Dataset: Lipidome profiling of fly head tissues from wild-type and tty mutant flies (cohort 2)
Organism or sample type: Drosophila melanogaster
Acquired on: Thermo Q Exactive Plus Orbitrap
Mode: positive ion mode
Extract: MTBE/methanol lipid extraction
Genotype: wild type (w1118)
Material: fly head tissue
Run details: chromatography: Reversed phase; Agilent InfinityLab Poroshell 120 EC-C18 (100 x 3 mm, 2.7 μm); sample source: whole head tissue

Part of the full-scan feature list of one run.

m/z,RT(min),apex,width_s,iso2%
717.541,15.19,1.4e5,10,-
766.691,15.20,9.2e5,16,-
749.547,15.20,6.1e5,9,-
804.706,15.20,4.3e5,11,-
705.542,15.20,3.2e5,9,-
727.565,15.20,2.9e5,9,-
793.710,15.21,4.3e5,17,-
765.599,15.22,2.8e5,11,-
746.627,15.22,2.7e5,10,-
814.670,15.22,1.7e5,9,-
815.674,15.22,1.7e5,7,-
729.589,15.22,1.7e5,6,-
928.791,15.22,1.6e5,10,-
860.732,15.22,1.6e5,11,-
805.673,15.22,1.2e5,15,-
738.660,15.23,3.9e5,5,-
771.571,15.23,1.8e5,10,-
327.008,15.23,1.2e5,67,-
428.891,15.23,1.2e5,47,-
368.264,15.23,1.1e5,44,-
769.710,15.25,8.8e5,13,-
792.706,15.25,8.7e5,16,-
724.633,15.25,6.9e5,6,-
927.787,15.25,2.6e5,11,-
706.546,15.25,1.6e5,8,-
468.412,15.25,1.5e5,11,-
743.557,15.25,1.3e5,9,-
739.664,15.26,2.8e5,7,-
755.558,15.26,1.3e5,10,-
812.488,15.28,6.7e5,12,-
731.558,15.28,3.7e5,10,-
780.671,15.28,3.6e5,10,-
831.421,15.28,2.4e5,8,-
465.393,15.28,1.8e5,22,-
766.602,15.28,1.7e5,10,-
761.647,15.28,7.9e5,11,-
896.448,15.28,3.4e5,10,-
750.649,15.28,2.4e5,4,-
797.586,15.28,2.0e5,10,-
880.571,15.28,1.7e5,8,-
817.442,15.28,1.6e5,6,-
611.597,15.28,1.5e5,9,-
839.528,15.30,1.2e5,8,-
703.584,15.31,8.1e5,11,-
717.590,15.31,6.4e5,10,-
816.452,15.31,5.2e5,12,-
764.676,15.31,5.1e5,4,-
806.687,15.31,5.1e5,11,-
757.573,15.31,4.0e5,10,-
830.419,15.31,3.7e5,12,-
628.623,15.31,3.3e5,8,-
808.730,15.31,3.3e5,4,-
879.568,15.31,3.0e5,12,-
836.732,15.31,2.5e5,11,-
770.713,15.31,2.5e5,12,-
782.712,15.31,2.4e5,7,-
862.748,15.31,2.2e5,9,-
781.674,15.31,1.7e5,12,-
811.641,15.31,1.7e5,9,-
686.504,15.31,1.4e5,9,-
953.803,15.31,1.3e5,13,-
786.659,15.34,5.3e5,10,-
704.587,15.34,3.4e5,10,-
754.603,15.34,3.0e5,11,-
796.729,15.34,2.9e5,8,-
819.725,15.34,2.0e5,17,-
825.816,15.34,1.5e5,20,-
850.748,15.34,1.4e5,12,-
701.638,15.34,1.3e5,10,-
816.438,15.35,1.2e5,5,-
644.597,15.36,1.3e5,9,-
739.651,15.37,6.3e5,7,-
753.599,15.37,5.4e5,11,-
822.744,15.37,2.6e5,7,-
779.615,15.37,2.3e5,9,-
823.602,15.37,2.0e5,10,-
833.706,15.37,1.1e5,10,-
807.690,15.38,2.3e5,10,-
774.659,15.40,1.0e6,11,-
823.505,15.40,2.5e5,17,-
681.151,15.40,1.5e5,10,-
849.618,15.40,1.3e5,8,-
888.763,15.40,1.3e5,11,-
955.819,15.40,1.2e5,12,-
730.603,15.41,8.7e5,9,-
847.561,15.41,4.6e5,10,-
740.675,15.41,3.2e5,3,-
765.668,15.41,3.1e5,4,-
783.588,15.41,2.4e5,8,-
832.738,15.43,1.0e6,10,-
710.609,15.43,5.3e5,7,-
467.409,15.43,5.0e5,10,-
715.654,15.43,4.9e5,10,-
800.675,15.43,2.3e5,10,-
733.573,15.43,2.3e5,8,-
832.702,15.43,2.2e5,10,-
745.573,15.43,1.4e5,9,-
781.689,15.43,1.3e5,8,-
780.618,15.43,1.2e5,10,-
795.705,15.43,1.1e5,6,-
848.564,15.44,2.3e5,11,-
799.602,15.44,1.8e5,8,-
826.820,15.44,1.2e5,5,-
766.692,15.45,4.9e5,3,-
784.729,15.46,4.3e5,8,-
711.611,15.46,2.7e5,7,-
771.588,15.46,1.6e5,7,-
459.423,15.46,1.4e5,30,-
793.630,15.47,9.1e5,10,-
790.681,15.47,7.3e5,5,-
858.753,15.47,4.5e5,10,-
767.695,15.47,4.1e5,5,-
566.912,15.47,1.3e5,95,-
694.665,15.47,1.3e5,7,-
846.753,15.49,9.2e5,16,-
859.756,15.49,2.5e5,9,-
844.482,15.49,2.0e5,5,-
864.764,15.49,1.8e5,9,-
778.680,15.50,9.0e5,5,-
760.592,15.50,2.1e5,6,-
820.649,15.50,1.2e5,11,-
781.630,15.53,8.6e5,11,-
836.759,15.53,7.0e5,6,-
793.710,15.53,6.2e5,7,-
847.756,15.53,5.8e5,16,-
493.424,15.53,4.4e5,18,-
759.589,15.53,3.8e5,10,-
798.744,15.53,3.4e5,11,-
825.618,15.53,2.6e5,11,19
907.599,15.53,2.3e5,11,-
858.450,15.53,1.4e5,8,-
924.479,15.53,1.3e5,11,-
828.593,15.53,1.3e5,6,-
819.645,15.53,2.0e5,10,-
598.452,15.53,1.7e5,35,-
746.625,15.53,1.3e5,9,-
852.764,15.54,1.4e5,10,-
840.520,15.55,3.4e5,10,-
731.616,15.56,6.6e5,11,-
745.621,15.56,6.3e5,11,-
872.769,15.56,3.8e5,16,-
786.608,15.56,2.3e5,9,-
835.721,15.56,2.0e5,10,-
852.637,15.56,1.8e5,10,-
548.540,15.56,1.7e5,10,-
332.331,15.56,1.4e5,50,-
564.988,15.56,1.3e5,33,-
908.602,15.56,1.2e5,11,-
854.608,15.56,1.2e5,10,-
840.530,15.57,2.2e5,11,-
785.604,15.59,5.4e5,10,-
840.706,15.59,3.0e5,9,-
467.315,15.59,1.3e5,6,-
798.637,15.59,1.3e5,8,-
853.846,15.59,1.3e5,16,-
878.779,15.59,1.1e5,16,-
815.664,15.60,8.9e5,9,-
819.722,15.60,4.3e5,10,-
364.233,15.60,4.2e5,268,-
732.618,15.60,3.9e5,10,-
898.754,15.60,2.5e5,9,-
781.710,15.60,2.2e5,2,-
899.612,15.60,1.7e5,8,-
331.208,15.60,1.4e5,4,-
695.166,15.60,1.3e5,3,-
869.719,15.60,1.3e5,10,-
851.633,15.60,3.1e5,11,-
877.649,15.60,2.0e5,9,-
755.683,15.61,3.1e5,8,-
768.688,15.61,2.0e5,8,-
875.593,15.61,2.0e5,9,-
519.440,15.61,1.4e5,8,-
833.603,15.61,1.3e5,6,-
507.423,15.61,1.2e5,17,-
850.775,15.62,6.8e5,9,-
828.648,15.62,6.6e5,10,19
840.685,15.62,5.3e5,10,-
807.647,15.62,3.6e5,11,-
366.263,15.62,3.3e5,474,-
478.389,15.62,2.4e5,74,-
833.583,15.62,2.2e5,9,-
873.772,15.62,2.2e5,17,-
868.717,15.62,1.9e5,6,-
798.656,15.62,1.7e5,8,-
841.709,15.62,1.5e5,12,-
481.424,15.62,1.2e5,10,-
811.620,15.63,3.7e5,10,-
689.557,15.63,1.6e5,24,-
878.652,15.63,1.5e5,10,-
808.650,15.65,1.8e5,11,-
885.742,15.65,1.5e5,8,-
887.787,15.66,6.4e5,10,-
845.740,15.66,2.3e5,7,-
769.711,15.66,1.6e5,3,-
886.784,15.68,9.5e5,10,-
828.706,15.68,4.1e5,10,-
799.620,15.68,1.9e5,7,-
837.635,15.68,1.6e5,7,-
496.443,15.68,1.6e5,10,-
839.633,15.68,1.2e5,7,-
